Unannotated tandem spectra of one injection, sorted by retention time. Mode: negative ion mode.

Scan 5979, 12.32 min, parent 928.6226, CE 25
# mass/charge	I [%]
112.9838	70
126.9031	100

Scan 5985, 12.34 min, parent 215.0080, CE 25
# mass/charge	I [%]
214.9595	1
214.9689	1
215.0078	100
215.0465	1
215.0572	1

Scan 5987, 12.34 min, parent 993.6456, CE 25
# mass/charge	I [%]
112.9838	100
180.9715	10
797.6469	19

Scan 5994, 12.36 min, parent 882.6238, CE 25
# mass/charge	I [%]
112.9838	100
301.5505	8
357.3922	8

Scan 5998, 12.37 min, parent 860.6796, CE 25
# mass/charge	I [%]
78.9573	13
168.0412	26
169.0443	4
170.0456	3
255.2311	6
281.2462	8
283.2622	33
309.2777	92
337.3094	5
508.3374	5
798.6545	11
799.6564	72
800.6463	100

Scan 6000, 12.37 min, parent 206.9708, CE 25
# mass/charge	I [%]
118.9913	14
162.9809	100
164.8931	4
206.9708	46

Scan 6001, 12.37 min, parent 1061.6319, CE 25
# mass/charge	I [%]
112.9838	100
180.9713	12
248.9588	9
797.6548	4

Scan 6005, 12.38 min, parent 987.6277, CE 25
# mass/charge	I [%]
118.9647	4
146.9590	24
174.9541	100

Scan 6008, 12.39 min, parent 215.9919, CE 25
# mass/charge	I [%]
144.0069	2
215.9913	100

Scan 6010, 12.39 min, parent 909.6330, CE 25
# mass/charge	I [%]
79.9556	4
96.9584	100

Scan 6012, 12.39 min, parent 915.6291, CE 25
# mass/charge	I [%]
76.9639	4
102.9551	100
112.9837	10
462.0995	6
797.6459	33
860.7776	5

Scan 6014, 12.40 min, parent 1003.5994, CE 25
# mass/charge	I [%]
78.9573	21
102.9470	37
146.9367	100
190.9265	54
267.9656	48
613.3400	25
658.3389	11
659.3360	8
842.0776	5
897.5743	37
921.1914	6
943.5794	5

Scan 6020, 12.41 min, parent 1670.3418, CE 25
# mass/charge	I [%]
78.9573	4
88.6267	3
168.0411	8
797.6486	100
798.6530	9

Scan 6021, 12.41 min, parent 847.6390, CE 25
# mass/charge	I [%]
168.0412	12
797.6492	100
801.6611	3

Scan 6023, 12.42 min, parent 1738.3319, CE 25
# mass/charge	I [%]
112.9838	100
301.5523	3
797.6494	48
798.6467	3

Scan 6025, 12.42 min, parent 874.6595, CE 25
# mass/charge	I [%]
99.0616	20
235.9277	23
341.1968	23
471.1465	20
522.2262	24
797.6590	100
828.6637	25
874.6592	45

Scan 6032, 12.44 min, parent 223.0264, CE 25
# mass/charge	I [%]
179.1053	1
223.0264	100

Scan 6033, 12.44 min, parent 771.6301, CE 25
# mass/charge	I [%]
78.9573	7
168.0412	23
192.9019	1
771.6334	100

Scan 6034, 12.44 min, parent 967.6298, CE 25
# mass/charge	I [%]
112.9838	100
180.9709	11
771.6344	18

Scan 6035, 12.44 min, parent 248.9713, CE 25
# mass/charge	I [%]
112.9836	5
230.9551	1
248.9714	100

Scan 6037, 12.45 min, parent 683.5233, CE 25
# mass/charge	I [%]
197.2219	20
255.2303	34
281.2477	42
312.0180	23
329.3831	23
421.0773	20
497.8422	20
505.3110	100
519.8410	22
637.5928	75

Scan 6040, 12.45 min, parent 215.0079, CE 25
# mass/charge	I [%]
215.0079	100
215.0471	1
215.0570	1

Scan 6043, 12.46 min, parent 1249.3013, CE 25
# mass/charge	I [%]
75.9605	5
91.0203	75
92.0193	3
92.9995	16
149.0076	32
150.0082	3
165.0389	100
166.0395	12
167.0359	4
223.0264	98
224.0266	19
225.0231	5
239.0583	25
240.0591	5
297.0444	7

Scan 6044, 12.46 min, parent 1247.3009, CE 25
# mass/charge	I [%]
75.9604	5
86.9370	4
91.0203	64
92.9996	11
106.0404	4
108.1380	4
149.0080	27
165.0389	97
175.9334	4
223.0262	100
239.0574	22
297.0469	6
313.0766	6
431.9945	4
1061.4492	5

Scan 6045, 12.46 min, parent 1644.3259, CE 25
# mass/charge	I [%]
78.9573	4
85.7366	3
168.0414	11
301.5335	3
397.0643	3
771.6346	99
797.6496	100
797.8159	5
831.6484	4
857.6724	4

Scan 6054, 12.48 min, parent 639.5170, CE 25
# mass/charge	I [%]
77.0006	26
84.8093	25
120.8571	22
140.2411	22
142.4668	21
143.7691	25
157.7515	24
229.7231	22
301.5309	100
586.7076	25

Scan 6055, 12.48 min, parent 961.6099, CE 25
# mass/charge	I [%]
146.9593	27
174.9542	100

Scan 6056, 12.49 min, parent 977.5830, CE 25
# mass/charge	I [%]
78.9571	15
102.9469	35
110.9359	4
145.9395	7
146.9367	100
190.9267	53
267.9653	24
587.3216	20
633.3201	5
703.7717	4
871.5586	34

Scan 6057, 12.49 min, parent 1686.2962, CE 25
# mass/charge	I [%]
99.7876	8
112.9840	100
152.7127	8
182.4466	9
189.2961	9
195.3387	8
301.5418	10
388.3887	9
771.6378	54
786.5319	9

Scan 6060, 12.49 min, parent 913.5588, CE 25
# mass/charge	I [%]
126.9033	100
168.0415	14
281.2464	6
303.2305	8
304.2336	7
305.2382	5
340.3278	7
504.8990	4
751.9142	4
771.6349	96
852.6364	10

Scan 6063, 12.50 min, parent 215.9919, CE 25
# mass/charge	I [%]
144.0070	2
215.9913	100

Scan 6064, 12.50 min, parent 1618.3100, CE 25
# mass/charge	I [%]
85.7361	3
168.0410	4
771.6335	100

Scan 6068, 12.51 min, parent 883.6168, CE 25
# mass/charge	I [%]
96.9583	100
168.0406	3
823.6642	16
883.6089	3

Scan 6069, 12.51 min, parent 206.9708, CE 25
# mass/charge	I [%]
118.9912	16
121.0279	4
162.9810	100
164.8941	4
206.9709	42

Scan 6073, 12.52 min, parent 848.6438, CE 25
# mass/charge	I [%]
78.9569	24
132.8261	19
168.0417	25
247.7863	18
303.2305	86
519.8143	20
522.4802	21
771.6335	100
780.5889	31
798.6481	80
848.6318	52

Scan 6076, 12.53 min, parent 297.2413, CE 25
# mass/charge	I [%]
279.2296	4
297.2410	100

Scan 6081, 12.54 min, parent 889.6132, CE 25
# mass/charge	I [%]
86.9449	4
102.9550	100
196.2491	5
407.2880	4
747.0891	5
771.6354	23
829.6696	6

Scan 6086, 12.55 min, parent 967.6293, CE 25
# mass/charge	I [%]
112.9838	100
180.9710	9
771.6345	18

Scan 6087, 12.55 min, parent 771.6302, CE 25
# mass/charge	I [%]
78.9573	7
168.0411	22
192.9020	1
771.6335	100

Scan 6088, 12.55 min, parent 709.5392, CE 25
# mass/charge	I [%]
89.0706	19
143.9616	18
281.2467	100
663.6183	22

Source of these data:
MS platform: Thermo Q Exactive Plus Orbitrap
Method: negative mode, reversed phase C18
Run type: pooled QC
Sample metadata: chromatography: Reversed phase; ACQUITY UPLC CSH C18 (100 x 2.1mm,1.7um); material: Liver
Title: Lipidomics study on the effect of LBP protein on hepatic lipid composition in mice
